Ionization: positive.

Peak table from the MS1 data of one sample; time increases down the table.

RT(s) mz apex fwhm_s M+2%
628 111.522 2.2e1 16 -
628 369.154 1.0e1 5 -
628 130.007 7.1e0 7 -
628 191.178 1.2e1 4 -
628 366.649 1.0e1 5 -
628 110.521 4.1e0 8 -
629 335.258 4.0e1 10 -
629 261.222 3.8e1 6 -
629 705.333 1.1e1 4 -
630 478.293 8.1e0 6 -
630 253.220 5.1e0 4 -
630 701.341 8.1e0 4 -
631 112.515 1.7e1 7 -
631 100.960 3.0e0 4 -
631 699.349 4.6e1 5 -
631 568.238 5.1e0 5 -
632 182.984 2.2e1 4 -
632 145.940 1.1e1 4 -
632 368.159 1.6e1 4 -
632 111.980 1.5e1 4 -
633 366.369 1.0e1 9 -
633 153.985 8.1e0 2 -
633 213.883 7.1e0 6 -
634 734.310 5.1e0 3 -
635 477.278 4.5e1 5 -
635 617.255 9.1e0 4 -
635 114.015 8.1e0 6 -
635 115.967 2.4e1 19 -
635 113.015 1.6e1 9 -
636 286.628 9.1e0 4 -
636 102.089 6.1e0 5 -
637 112.970 1.1e1 6 -
637 101.069 7.1e0 5 -
637 184.986 3.3e1 6 -
637 111.985 1.7e1 5 -
637 117.968 7.1e0 4 -
638 163.986 5.1e0 4 -
638 700.356 9.1e0 4 -
638 109.022 4.1e0 6 -
639 138.979 6.1e0 4 -
639 147.961 4.1e0 4 -
639 694.408 2.4e1 9 -
639 159.965 1.2e1 4 -
640 112.522 1.5e1 8 -
640 102.130 5.6e0 5 -
640 147.972 5.1e0 5 -
640 199.984 4.1e0 4 -
641 153.986 1.1e1 5 -
641 130.970 4.5e1 8 -
641 242.887 8.7e0 3 -
642 731.282 2.2e1 13 -
642 113.018 1.7e1 6 -
642 169.975 1.6e1 9 -
642 171.999 8.1e0 5 -
642 102.028 6.1e0 5 -
642 101.013 5.1e0 3 -
643 468.308 9.1e0 6 -
643 182.985 2.4e1 5 -
643 140.957 9.3e0 9 -
643 101.509 5.1e0 4 -
644 521.260 8.1e0 4 -
644 149.961 6.1e0 4 -
644 111.519 2.5e1 5 -
644 163.991 1.1e1 6 -
645 241.887 3.8e1 10 -
645 367.153 2.4e1 7 -
645 244.890 4.1e0 6 -
645 100.013 1.3e1 3 -
645 313.915 4.1e0 5 -
646 354.282 2.2e1 3 -
646 109.025 7.1e0 5 -
646 140.999 1.7e1 13 -
646 110.522 7.1e0 6 -
646 113.514 4.1e0 4 -
647 110.019 4.6e1 103 -
647 117.959 1.0e1 5 -
647 337.266 5.1e0 4 -
647 110.972 4.1e0 8 -
647 112.092 3.0e0 5 -
648 184.989 2.7e1 3 -
648 111.985 2.2e1 5 -
648 153.984 7.1e0 5 -
648 147.960 6.1e0 6 -
648 102.027 5.1e0 5 -
648 167.982 5.1e0 3 -
648 214.900 3.0e0 3 -
649 245.883 5.1e0 3 -
649 149.020 3.0e0 6 -
649 111.524 2.8e1 4 -
649 143.958 2.0e1 7 -
649 303.888 7.1e0 8 -
650 303.894 1.1e1 7 -
651 100.012 1.3e1 4 -
651 159.966 1.2e1 4 -
651 112.967 1.6e1 5 -
651 335.273 8.1e0 4 -
652 258.894 1.3e1 5 -
652 127.969 4.1e0 5 -
652 130.968 4.3e1 7 -
652 143.962 3.0e1 8 -
653 130.008 7.1e0 4 -
653 101.512 6.1e0 3 -
653 351.153 6.1e0 4 -
654 182.978 3.1e1 5 -
654 520.290 2.9e1 8 -
654 113.015 1.8e1 17 -
654 139.987 3.7e1 8 -
655 156.967 1.3e1 4 -
655 117.958 1.2e1 6 -
655 170.985 7.0e0 4 -
655 115.968 2.4e1 13 -
655 313.902 6.1e0 6 -
655 100.953 4.1e0 4 -
656 184.986 2.8e1 5 -
656 334.251 4.3e1 6 -
656 139.992 3.8e1 17 -
656 278.219 3.0e1 7 -
656 143.963 2.8e1 4 -
656 114.974 1.0e1 8 -
656 144.988 6.1e0 5 -
657 558.164 2.7e1 8 -
657 331.143 6.1e0 6 -
657 101.504 4.1e0 3 -
657 114.013 4.1e0 5 -
657 505.250 3.1e1 4 -
658 241.887 3.1e1 4 -
658 111.520 3.1e1 8 -
658 527.243 2.6e1 6 -
658 112.517 2.0e1 12 -
658 302.982 9.1e0 3 -
658 563.166 8.1e0 5 -
658 527.235 1.8e1 4 -
658 494.330 1.4e1 5 -
658 413.207 4.1e0 2 -
659 112.521 1.6e1 8 -
659 158.009 1.3e1 6 -
659 101.010 6.0e0 5 -
659 130.971 3.4e1 3 -
659 111.523 3.3e1 10 -
659 278.227 2.3e1 4 -
659 223.991 7.1e0 4 -
659 147.964 6.8e0 9 -
660 169.978 1.4e1 7 -
660 126.955 4.4e0 3 -
661 366.381 1.2e1 6 -
661 111.983 1.7e1 12 -
661 559.172 1.5e1 5 -
661 101.509 7.1e0 9 -
662 505.253 4.1e1 4 -
662 182.981 3.7e1 10 -
662 128.033 3.7e0 3 -
662 143.957 2.7e1 5 -
662 112.514 1.9e1 6 -
663 100.012 1.5e1 3 -
663 117.932 7.1e0 5 -
664 111.519 3.1e1 5 -
664 184.987 2.7e1 9 -
664 101.011 6.0e0 4 -
665 337.278 2.3e1 4 -
665 532.208 3.0e0 3 -
665 480.316 1.6e1 7 -
665 155.977 3.0e0 2 -
666 581.284 1.2e1 4 -
666 156.997 8.1e0 5 -
667 580.292 2.2e1 3 -
667 165.989 1.7e1 8 -
668 182.989 1.8e1 5 -
668 601.290 7.1e0 4 -
668 335.161 4.8e0 4 -
668 128.952 3.9e1 10 -
668 287.633 1.9e1 4 -
668 634.191 9.1e0 5 -
669 452.241 2.9e1 5 -
669 412.212 1.9e1 10 -
669 561.169 1.0e1 4 -
670 128.954 3.9e1 22 -
670 112.953 1.4e1 3 -
670 502.332 4.1e0 4 -
670 632.202 1.7e1 4 -
670 469.126 5.2e0 6 -
671 139.989 3.9e1 4 -
671 138.980 6.1e0 5 -
672 101.513 6.1e0 5 -
672 184.990 3.0e1 7 -
672 165.989 1.1e1 5 -
673 109.023 4.1e0 4 -
673 617.231 3.0e0 3 -
674 494.332 1.3e1 4 -
674 254.918 3.0e0 6 -
675 635.204 2.9e1 5 -
675 113.016 1.8e1 14 -
675 154.990 2.1e1 4 -
675 142.999 6.1e0 2 -
676 111.983 1.9e1 8 -
676 185.988 7.1e0 3 -
676 171.151 4.1e0 4 -
676 527.242 2.8e1 4 -
676 115.966 2.5e1 9 -
676 145.959 1.4e1 8 -
676 508.262 1.0e1 3 -
677 558.173 3.7e1 10 -
677 561.191 3.1e1 8 -
677 559.178 2.5e1 9 -
677 443.181 1.1e1 6 -
677 178.992 6.1e0 6 -
678 139.990 3.6e1 6 -
678 452.249 1.8e1 7 -
678 240.101 1.0e1 5 -
678 126.964 4.1e0 4 -
679 489.250 3.1e1 3 -
679 229.048 1.1e1 10 -
679 153.988 9.5e0 5 -
679 620.261 7.1e0 5 -
679 523.788 5.1e0 4 -
680 532.209 7.1e0 6 -
681 157.996 1.3e1 3 -
681 581.307 8.1e0 3 -
681 114.016 5.1e0 8 -
681 507.273 3.8e1 9 -
681 985.560 9.1e0 3 -
681 461.297 7.1e0 4 -
682 101.074 1.3e1 5 -
682 636.218 1.0e1 4 -
682 490.276 7.8e0 8 -
682 393.172 5.1e0 3 -
682 520.005 6.1e0 6 -
682 543.326 5.1e0 5 -
682 110.524 5.1e0 5 -
683 289.628 1.5e1 2 -
683 452.243 4.2e1 10 -
683 112.518 2.0e1 22 -
683 563.205 1.2e1 4 -
683 159.959 7.1e0 3 -
684 241.892 3.2e1 3 -
684 287.628 2.5e1 8 -
684 130.970 2.4e1 7 -
684 413.211 1.2e1 10 -
684 635.203 2.7e1 8 -
684 412.213 2.6e1 8 -
684 229.057 8.1e0 4 -
684 997.649 6.1e0 5 -
685 259.208 1.6e1 4 -
685 139.987 3.8e1 4 -
685 548.298 1.3e1 4 -
685 578.258 5.1e0 4 -
686 619.266 2.5e1 5 -
686 142.992 1.4e1 4 -
687 117.956 6.9e0 4 -
687 580.286 2.7e1 9 -
687 110.520 6.1e0 5 -
688 125.967 9.5e0 9 -
688 568.233 3.1e1 5 -
689 497.312 2.9e1 6 -
689 100.009 1.0e1 15 -
689 140.997 1.4e1 3 -
689 539.275 1.3e1 3 -
689 502.314 4.1e0 3 -
690 143.963 2.7e1 8 -
690 560.193 1.2e1 4 -
690 528.241 8.1e0 4 -
690 146.976 4.1e0 4 -
690 412.219 1.9e1 4 -
691 354.273 4.1e1 2 -
691 471.251 1.3e1 4 -
691 460.282 1.2e1 4 -
691 410.196 7.1e0 4 -
691 392.170 6.1e0 6 -
691 572.244 6.1e0 3 -
691 480.507 4.1e0 4 -
691 532.348 2.8e1 4 -
691 243.216 1.3e1 4 -
691 229.047 1.0e1 8 -
691 240.091 7.1e0 4 -
693 573.235 8.1e0 4 -
694 401.300 9.1e0 6 -
694 101.074 9.1e0 5 -
694 582.296 5.1e0 6 -
695 139.988 4.2e1 4 -
695 128.950 2.9e1 5 -
696 469.239 4.7e1 5 -
696 561.177 2.1e1 9 -
696 111.982 1.8e1 5 -
696 112.959 9.0e0 5 -
696 144.982 8.1e0 5 -
696 523.895 4.1e0 3 -
696 558.172 1.5e1 3 -
697 354.278 3.5e1 11 -
697 334.248 1.2e1 3 -
697 159.971 1.2e1 6 -
697 366.374 1.1e1 7 -
697 620.273 9.8e0 5 -
697 113.017 2.3e1 11 -
697 580.290 1.9e1 6 -
697 267.610 4.1e0 4 -
698 287.626 1.8e1 6 -
698 112.519 1.7e1 5 -
698 469.127 6.1e0 3 -
698 488.260 2.2e1 4 -
698 505.248 1.5e1 3 -
698 412.206 1.1e1 3 -
698 560.192 1.0e1 8 -
699 130.969 2.8e1 8 -
699 101.071 9.1e0 5 -
699 570.235 9.1e0 5 -
699 185.989 7.1e0 3 -
699 108.025 3.0e0 3 -
700 186.965 4.1e1 8 -
701 537.306 3.7e1 6 -
701 490.269 1.6e1 6 -
701 288.633 1.2e1 3 -
701 619.254 1.7e1 4 -
701 114.971 7.1e0 4 -
702 579.277 4.5e1 5 -
702 101.507 8.1e0 9 -
702 101.010 7.1e0 5 -
702 507.268 2.9e1 3 -
702 452.237 2.8e1 6 -
702 286.614 3.0e0 6 -
703 489.262 3.8e1 8 -
703 113.968 4.5e1 6 -
703 241.885 3.0e1 8 -
703 130.968 2.4e1 3 -
704 165.988 1.7e1 14 -
704 112.517 1.5e1 3 -
704 258.891 1.5e1 6 -
704 533.359 8.1e0 4 -
704 147.968 4.2e0 6 -
705 159.971 1.0e1 5 -
706 241.889 2.9e1 11 -
706 579.289 2.9e1 4 -
706 167.985 5.1e0 5 -
707 489.272 3.2e1 3 -
707 454.296 1.6e1 5 -
707 102.129 5.1e0 5 -
709 433.242 1.3e1 5 -
709 163.994 6.1e0 5 -
709 178.987 5.6e0 4 -
709 496.342 4.5e1 5 -
709 337.278 3.3e1 4 -
709 159.966 1.3e1 3 -
709 102.129 5.1e0 5 -
710 100.509 4.3e1 39 -
711 572.435 2.4e1 4 -
711 577.400 1.5e1 3 -
711 101.010 7.1e0 5 -
711 572.446 3.1e1 4 -
711 468.395 1.5e1 2 -
711 586.451 9.1e0 6 -
712 184.983 3.6e1 5 -
712 101.071 7.5e0 12 -
712 167.990 7.1e0 9 -
712 108.021 3.9e0 6 -
713 279.238 4.2e1 4 -
713 111.980 1.2e1 7 -
713 159.962 1.2e1 4 -
714 393.328 1.3e1 5 -
714 138.988 5.3e0 2 -
714 137.970 9.1e0 5 -
714 521.346 5.1e0 4 -
715 186.961 4.0e1 7 -
715 130.967 3.0e1 10 -
715 322.295 2.8e1 4 -
715 533.376 2.3e1 6 -
715 165.987 1.9e1 5 -
715 503.367 1.2e1 7 -
715 274.869 9.1e0 5 -
715 313.241 4.4e1 22 -
715 542.432 2.7e1 7 -
716 115.967 2.9e1 16 -
716 352.310 2.3e1 5 -
716 163.990 1.0e1 9 -
716 130.005 8.0e0 4 -
716 292.256 6.4e0 5 -
716 468.381 3.3e1 6 -
717 291.257 4.6e1 15 -
717 523.284 1.7e1 3 -
717 169.978 1.3e1 5 -
717 630.492 4.1e0 4 -
717 181.989 3.0e0 5 -
718 621.413 9.1e0 4 -
719 241.884 2.8e1 7 -
719 113.016 2.3e1 12 -
719 140.992 2.2e1 4 -
719 415.302 4.5e1 4 -
719 579.306 3.5e1 8 -
719 597.319 1.5e1 3 -
719 525.412 5.4e0 4 -
719 260.892 5.1e0 5 -
720 101.505 7.5e0 6 -
720 358.270 2.6e1 4 -
720 100.010 1.6e1 9 -
720 243.887 1.3e1 5 -
721 101.071 1.5e1 6 -
721 144.990 1.3e1 3 -
722 130.969 2.3e1 15 -
722 159.972 1.2e1 8 -
722 161.096 7.1e0 6 -
722 102.509 6.1e0 5 -
722 113.968 4.7e1 9 -
723 277.185 3.9e1 4 -
